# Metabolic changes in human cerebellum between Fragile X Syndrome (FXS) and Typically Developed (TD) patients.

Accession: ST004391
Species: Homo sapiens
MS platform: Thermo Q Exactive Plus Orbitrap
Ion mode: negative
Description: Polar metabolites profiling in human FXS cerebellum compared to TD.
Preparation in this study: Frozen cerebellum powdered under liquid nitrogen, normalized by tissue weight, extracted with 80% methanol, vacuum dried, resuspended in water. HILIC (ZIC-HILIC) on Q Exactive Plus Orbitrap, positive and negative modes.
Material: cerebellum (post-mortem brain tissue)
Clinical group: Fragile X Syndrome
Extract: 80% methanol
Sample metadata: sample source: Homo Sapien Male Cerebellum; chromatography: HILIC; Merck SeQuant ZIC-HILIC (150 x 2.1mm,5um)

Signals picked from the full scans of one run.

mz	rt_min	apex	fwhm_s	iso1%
246.100	3.50	1.9e4	7	-
82.960	3.50	1.8e4	13	-
139.075	3.53	4.8e4	12	-
204.913	3.53	2.6e4	38	-
189.077	3.55	1.8e5	15	-
125.034	3.55	1.7e5	9	-
95.024	3.55	1.7e5	7	-
161.046	3.55	1.4e5	7	-
173.046	3.55	1.2e5	15	-
100.039	3.55	8.9e4	9	-
113.034	3.55	8.8e4	10	-
225.089	3.55	8.4e4	3	-
174.078	3.55	7.5e4	9	-
139.050	3.55	7.4e4	7	-
164.046	3.55	7.3e4	15	-
237.090	3.55	5.7e4	3	-
228.089	3.55	5.5e4	6	-
116.034	3.55	4.6e4	6	-
110.024	3.55	4.5e4	29	-
243.100	3.55	4.0e4	6	-
185.046	3.55	3.9e4	6	-
241.084	3.55	3.9e4	7	-
255.100	3.55	3.8e4	9	-
238.084	3.55	3.1e4	6	-
232.084	3.55	3.0e4	12	-
223.073	3.55	3.0e4	4	-
257.116	3.55	2.6e4	3	-
253.084	3.55	2.6e4	7	-
230.068	3.55	2.5e4	4	-
95.060	3.55	2.4e4	9	-
282.111	3.55	2.1e4	7	-
231.100	3.55	2.0e4	4	-
222.078	3.55	1.8e4	7	-
153.991	3.55	1.8e4	7	-
258.100	3.55	1.8e4	6	-
248.079	3.55	1.8e4	6	-
253.121	3.55	1.8e4	4	-
75.007	3.58	1.5e5	102	-
72.008	3.58	3.8e4	31	-
231.135	3.58	3.5e4	29	-
143.034	3.58	2.7e4	7	-
236.870	3.58	1.9e4	7	-
101.981	3.58	1.8e4	9	-
225.089	3.60	8.1e4	3	-
237.090	3.60	5.1e4	3	-
239.105	3.60	4.9e4	4	-
230.104	3.60	4.5e4	7	-
224.094	3.60	3.9e4	4	-
227.104	3.60	3.4e4	4	-
226.073	3.60	3.3e4	4	-
240.089	3.60	2.6e4	4	-
278.116	3.60	2.5e4	7	-
234.099	3.60	2.3e4	3	-
266.116	3.60	2.2e4	7	-
240.100	3.60	2.2e4	7	-
244.084	3.60	2.0e4	4	-
241.121	3.60	1.7e4	6	-
185.117	3.65	4.2e4	246	-
160.948	3.65	3.3e4	66	-
207.139	3.65	2.6e4	6	-
149.060	3.65	2.5e4	42	-
130.086	3.65	2.4e4	44	-
214.898	3.65	2.3e4	6	-
93.000	3.65	1.8e4	7	-
224.094	3.68	3.7e4	3	-
242.105	3.68	3.3e4	3	-
269.116	3.68	2.3e4	4	-
172.142	3.68	2.2e4	22	-
159.102	3.68	2.1e4	7	-
132.899	3.68	2.0e4	7	-
264.100	3.68	1.9e4	4	-
95.979	3.68	1.9e4	6	-
253.121	3.68	1.9e4	4	-
133.065	3.70	2.8e4	10	-
186.114	3.70	1.9e4	7	-
116.923	3.70	1.9e4	6	-
113.023	3.72	1.9e4	7	-
204.913	3.75	3.4e4	20	-
220.887	3.75	1.8e4	4	-
114.018	3.77	1.3e5	9	-
225.089	3.77	1.0e5	6	-
165.077	3.77	8.5e4	9	-
146.035	3.77	8.5e4	10	-
123.019	3.77	7.2e4	10	-
196.062	3.77	5.8e4	6	-
119.060	3.77	5.8e4	7	-
204.088	3.77	5.7e4	7	-
188.057	3.77	5.6e4	6	-
156.056	3.77	4.3e4	7	-
147.028	3.77	3.1e4	13	-
230.068	3.77	2.6e4	9	-
246.099	3.77	2.6e4	6	-
268.096	3.77	2.5e4	4	-
267.100	3.77	2.3e4	10	-
218.969	3.77	2.2e4	15	-
220.083	3.77	2.2e4	6	-
152.071	3.77	2.0e4	9	-
222.078	3.77	1.8e4	4	-
282.111	3.77	1.8e4	6	-
121.051	3.80	1.9e5	9	-
84.008	3.80	1.8e5	18	-
99.019	3.80	1.5e5	9	-
86.023	3.80	1.4e5	10	-
87.044	3.80	1.3e5	78	-
187.062	3.80	9.2e4	9	-
108.055	3.80	7.7e4	9	-
119.024	3.80	6.1e4	7	-
160.062	3.80	5.9e4	6	-
162.078	3.80	5.6e4	9	-
94.029	3.80	4.0e4	28	-
142.040	3.80	3.5e4	7	-
122.071	3.80	3.0e4	9	-
201.089	3.80	2.9e4	6	-
141.029	3.80	2.5e4	9	-
113.060	3.80	2.4e4	35	-
141.066	3.80	2.3e4	7	-
243.100	3.80	3.1e4	6	-
226.073	3.80	2.5e4	9	-
130.040	3.82	2.0e5	12	-
82.040	3.82	1.9e5	9	-
105.045	3.82	1.9e5	9	-
133.051	3.82	1.8e5	9	-
159.067	3.82	1.8e5	10	-
124.050	3.82	1.8e5	9	-
147.067	3.82	1.7e5	9	-
118.040	3.82	1.7e5	12	-
175.062	3.82	1.6e5	9	-
95.024	3.82	1.5e5	9	-
138.066	3.82	1.5e5	9	-
111.055	3.82	1.5e5	9	-
108.019	3.82	1.4e5	7	-
81.044	3.82	1.3e5	9	-
172.062	3.82	1.3e5	9	-
198.078	3.82	1.3e5	9	-
110.035	3.82	1.3e5	9	-
94.003	3.82	1.2e5	6	-
173.082	3.82	1.2e5	9	-
177.077	3.82	1.2e5	9	-
149.046	3.82	1.1e5	7	-
137.035	3.82	1.1e5	25	-
146.071	3.82	9.9e4	10	-
161.046	3.82	9.8e4	9	-
97.039	3.82	9.7e4	9	-
93.008	3.82	9.6e4	9	-
134.071	3.82	9.3e4	9	-
184.062	3.82	9.0e4	9	-
202.073	3.82	8.5e4	9	-
76.003	3.82	8.4e4	6	-
210.078	3.82	8.3e4	10	-
135.030	3.82	8.1e4	6	-
216.089	3.82	8.0e4	10	-
138.030	3.82	7.5e4	7	-
214.073	3.82	7.5e4	7	-
201.078	3.82	6.8e4	9	-
164.046	3.82	6.7e4	9	-
164.082	3.82	6.2e4	9	-
174.078	3.82	6.1e4	6	-
140.045	3.82	6.0e4	9	-
135.067	3.82	5.9e4	9	-
113.034	3.82	5.9e4	12	-
132.029	3.82	5.9e4	6	-
166.061	3.82	5.8e4	9	-
177.022	3.82	5.7e4	13	-
203.093	3.82	5.7e4	10	-
200.057	3.82	5.1e4	9	-
159.030	3.82	5.1e4	6	-
133.059	3.82	5.1e4	7	-
191.093	3.82	4.9e4	9	-
120.019	3.82	4.9e4	7	-
127.050	3.82	4.8e4	9	-
132.019	3.82	4.5e4	9	-
151.050	3.82	4.4e4	7	-
137.046	3.82	4.4e4	6	-
199.073	3.82	4.3e4	6	-
179.057	3.82	4.1e4	9	-
176.082	3.82	3.9e4	9	-
203.057	3.82	3.6e4	10	-
116.034	3.82	3.3e4	9	-
170.046	3.82	3.3e4	6	-
224.094	3.82	3.3e4	6	-
169.051	3.82	3.3e4	6	-
135.019	3.82	3.2e4	6	-
251.105	3.82	3.2e4	10	-
158.035	3.82	3.2e4	7	-
147.030	3.82	3.1e4	6	-
153.030	3.82	3.1e4	7	-
177.041	3.82	3.0e4	10	-
100.998	3.82	2.8e4	6	-
257.116	3.82	2.8e4	7	-
207.139	3.82	2.7e4	6	-
199.062	3.82	2.5e4	10	-
223.073	3.82	2.4e4	9	-
126.030	3.82	2.3e4	7	-
252.100	3.82	2.2e4	9	-
138.019	3.82	2.1e4	16	-
227.068	3.82	2.0e4	4	-
207.088	3.82	1.9e4	6	-
271.095	3.82	1.8e4	7	-
253.084	3.82	1.8e4	4	-
240.100	3.82	1.8e4	4	-
139.050	3.85	6.8e4	9	-
192.033	3.85	5.6e4	18	-
229.084	3.85	3.8e4	5	-
244.084	3.85	2.0e4	7	-
114.055	3.85	1.9e4	16	-
213.143	3.85	1.8e4	13	-
91.021	3.89	1.9e5	60	-
84.008	3.89	1.7e5	9	-
85.998	3.89	2.9e4	31	-
227.105	3.89	2.9e4	12	-
130.050	3.89	2.5e4	19	-
74.989	3.89	2.0e4	9	-
82.953	3.89	2.0e4	7	-
213.113	3.89	1.8e4	7	-
101.980	3.89	1.8e4	9	-
116.070	3.89	1.8e4	7	-
172.105	3.89	1.8e4	10	-
100.984	3.92	1.3e5	41	-
212.002	3.92	4.0e4	7	-
126.055	3.92	2.0e4	15	-
227.140	3.94	2.9e4	34	-
155.070	3.94	2.5e4	15	-
106.917	3.94	2.1e4	10	-
132.899	3.94	2.1e4	25	-
207.139	3.97	2.7e4	18	-
152.071	3.99	2.4e4	15	-
156.066	3.99	2.0e4	15	-
168.102	3.99	1.8e4	19	-
187.108	4.02	6.3e4	31	-
166.914	4.02	2.7e4	35	-
159.102	4.02	2.6e4	16	-
250.037	4.02	2.5e4	12	-
199.097	4.02	2.2e4	23	-
183.138	4.04	2.0e4	15	-
84.008	4.07	1.9e5	6	-
151.039	4.07	2.3e4	19	-
107.049	4.07	2.3e4	13	-
252.088	4.07	3.3e4	16	-
74.989	4.09	1.9e4	6	-
134.035	4.11	1.6e5	16	-
190.073	4.11	5.5e4	10	-
214.073	4.11	3.4e4	12	-
110.043	4.11	2.7e4	12	-
95.979	4.11	2.2e4	31	-
200.173	4.11	2.1e4	23	-
113.034	4.14	4.0e4	19	-
124.000	4.14	2.0e4	12	-
113.023	4.14	1.9e4	13	-
99.044	4.14	1.9e4	9	-
116.034	4.14	1.8e4	13	-
172.142	4.16	2.6e4	50	-
170.081	4.16	2.0e4	10	-
305.972	4.16	1.8e4	72	-
249.063	4.19	3.2e4	11	-
130.086	4.19	2.5e4	26	-
143.034	4.19	2.5e4	45	-
267.146	4.21	1.9e4	23	-
272.019	4.21	1.8e4	107	-
199.097	4.24	2.0e4	7	-
217.119	4.26	7.2e4	26	-
210.078	4.26	5.7e4	10	-
174.078	4.26	4.5e4	9	-
173.117	4.26	2.8e4	9	-
100.003	4.26	2.1e4	16	-
147.067	4.29	1.9e5	10	-
175.062	4.29	1.8e5	10	-
118.040	4.29	1.7e5	10	-
107.043	4.29	1.7e5	9	-
162.066	4.29	1.6e5	12	-
189.077	4.29	1.5e5	10	-
110.035	4.29	1.3e5	12	-
172.062	4.29	1.2e5	9	-
198.078	4.29	1.2e5	12	-
177.077	4.29	1.1e5	12	-
144.056	4.29	1.1e5	9	-
149.046	4.29	1.1e5	12	-
202.073	4.29	1.0e5	7	-
161.046	4.29	1.0e5	9	-
213.089	4.29	9.8e4	9	-
187.062	4.29	9.0e4	10	-
134.071	4.29	8.9e4	10	-
160.051	4.29	8.8e4	9	-
173.046	4.29	8.6e4	12	-
216.089	4.29	8.5e4	7	-
152.046	4.29	8.5e4	12	-
146.035	4.29	8.3e4	9	-
201.077	4.29	8.2e4	12	-
165.077	4.29	7.8e4	18	-
225.089	4.29	7.5e4	4	18
158.046	4.29	6.8e4	9	-
190.073	4.29	6.6e4	9	-
200.093	4.29	6.6e4	12	-
183.067	4.29	6.5e4	10	-
123.019	4.29	6.5e4	23	-
212.094	4.29	6.3e4	7	-
119.024	4.29	6.0e4	9	-
160.061	4.29	5.8e4	15	-
138.030	4.29	5.8e4	10	-
255.099	4.29	5.7e4	9	5
203.093	4.29	5.5e4	9	-
204.088	4.29	5.4e4	7	-
228.089	4.29	5.4e4	6	-
116.024	4.29	5.3e4	9	-
156.056	4.29	5.2e4	7	-
139.050	4.29	5.1e4	12	-
135.055	4.29	5.0e4	10	-
133.059	4.29	5.0e4	9	-
158.071	4.29	4.9e4	7	-
205.073	4.29	4.8e4	7	-
230.104	4.29	4.6e4	4	-
120.019	4.29	4.6e4	7	-
188.057	4.29	4.6e4	7	-
196.062	4.29	4.5e4	9	-
211.073	4.29	4.1e4	7	-
243.100	4.29	4.1e4	6	-
119.060	4.29	4.0e4	10	-
237.089	4.29	3.9e4	4	-
199.073	4.29	3.8e4	7	-
241.084	4.29	3.8e4	4	-
239.105	4.29	3.8e4	4	-
188.093	4.29	3.7e4	10	-
229.084	4.29	3.6e4	5	-
199.062	4.29	3.6e4	7	-
226.109	4.29	3.5e4	3	-
227.105	4.29	3.5e4	4	-
176.057	4.29	3.4e4	7	-
176.082	4.29	3.3e4	7	-
178.061	4.29	2.9e4	9	-
257.116	4.29	2.8e4	6	-
220.084	4.29	2.7e4	7	-
242.105	4.29	2.7e4	6	-
240.089	4.29	2.6e4	2	-
232.084	4.29	2.6e4	10	-
226.073	4.29	2.5e4	4	-
201.088	4.29	2.5e4	9	-
215.093	4.29	2.5e4	6	-
223.073	4.29	2.5e4	9	-
252.100	4.29	2.3e4	5	-
267.100	4.29	2.2e4	4	-
244.084	4.29	2.0e4	7	-
258.100	4.29	1.9e4	4	-
240.100	4.29	1.8e4	4	-
246.100	4.29	1.8e4	7	-
231.100	4.29	1.8e4	3	-
268.095	4.29	1.7e4	7	-
253.084	4.29	1.7e4	7	-
162.913	4.31	3.5e4	157	-
147.027	4.31	2.5e4	44	-
123.055	4.33	1.9e5	4	-
124.050	4.33	1.6e5	18	-
107.024	4.33	1.5e5	19	-
111.055	4.33	1.2e5	12	-
95.024	4.33	1.1e5	18	-
189.033	4.33	7.8e4	15	-
161.082	4.33	6.9e4	12	-
96.055	4.33	6.3e4	16	-
166.061	4.33	5.7e4	18	-
184.062	4.33	5.7e4	13	-
162.078	4.33	4.8e4	9	-
191.057	4.33	4.7e4	12	-
133.040	4.33	4.6e4	23	-
115.050	4.33	4.5e4	18	-
107.037	4.33	4.4e4	6	-
151.050	4.33	4.3e4	25	-
135.066	4.33	4.3e4	10	-
174.066	4.33	4.2e4	9	-
155.045	4.33	3.3e4	10	-
110.975	4.33	3.2e4	66	-
177.041	4.33	2.5e4	7	-
169.086	4.33	2.5e4	18	-
93.000	4.33	2.3e4	7	-
132.011	4.36	1.1e5	13	-
258.146	4.36	2.4e4	15	-
221.093	4.36	2.3e4	15	-
262.226	4.36	1.9e4	4	-
288.959	4.38	2.0e4	7	-
106.917	4.38	1.8e4	15	-
71.012	4.41	3.2e4	124	-
214.898	4.43	2.4e4	25	-
195.033	4.43	2.4e4	10	-
183.102	4.43	2.2e4	10	-
240.085	4.43	1.7e4	17	-
134.046	4.46	8.1e4	13	-
220.101	4.46	4.3e4	25	-
708.684	4.46	4.2e4	19	-
210.078	4.46	3.0e4	12	-
133.065	4.46	2.4e4	15	-
119.024	4.46	2.3e4	6	-
174.066	4.46	2.2e4	10	-
164.082	4.46	2.2e4	7	-
131.035	4.48	1.0e5	7	-
213.089	4.48	3.4e4	6	-
212.094	4.48	2.7e4	7	-
122.024	4.48	2.0e4	18	-
111.044	4.48	1.8e4	13	-
197.154	4.48	1.7e4	9	-
100.984	4.50	1.4e5	20	-
97.028	4.50	3.1e4	18	-
708.350	4.50	3.0e4	15	-
116.071	4.50	2.1e4	22	-
